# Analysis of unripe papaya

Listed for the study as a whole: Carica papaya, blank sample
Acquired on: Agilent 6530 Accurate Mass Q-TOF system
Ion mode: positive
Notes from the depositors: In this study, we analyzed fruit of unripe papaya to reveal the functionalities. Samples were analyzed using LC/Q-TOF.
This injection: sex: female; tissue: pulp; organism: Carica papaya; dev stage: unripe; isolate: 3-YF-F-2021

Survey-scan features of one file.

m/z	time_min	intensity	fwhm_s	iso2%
223.987	0.13	2.0e3	6	-
149.955	0.17	2.6e3	4	-
130.965	0.19	1.8e3	10	-
255.940	0.22	1.9e3	5	-
128.025	0.22	1.3e3	8	-
182.976	0.24	2.4e3	3	-
255.939	0.28	1.6e3	2	-
111.008	0.30	1.7e3	4	-
182.979	0.32	2.0e3	3	-
130.963	0.33	1.8e3	3	-
255.937	0.36	1.7e3	4	-
255.941	0.42	1.6e3	2	-
255.936	0.44	1.9e3	3	-
182.977	0.45	2.4e3	12	-
152.035	0.46	1.3e3	8	-
223.987	0.47	2.0e3	15	-
153.949	0.49	1.3e3	15	-
214.912	0.54	1.3e3	6	-
139.965	0.55	1.3e3	5	-
223.987	0.56	2.1e3	22	-
140.953	0.64	2.7e3	10	-
255.937	0.67	1.7e3	15	-
182.978	0.68	2.4e3	10	-
922.010	0.69	4.0e3	1	-
128.952	0.69	1.4e3	22	-
152.038	0.72	1.4e3	7	-
255.940	0.73	1.6e3	5	-
68.984	0.73	1.4e3	2	-
149.952	0.75	3.0e3	36	-
198.939	0.76	1.4e3	17	-
128.023	0.79	1.4e3	9	-
142.960	0.80	1.3e3	22	-
158.001	0.80	3.3e3	6	-
140.953	0.87	2.5e3	14	-
158.001	0.88	3.1e3	42	-
182.978	0.88	2.4e3	7	-
214.912	0.90	1.4e3	13	-
130.964	0.91	2.4e3	33	-
154.966	0.91	1.5e3	4	-
111.010	0.91	2.3e3	43	-
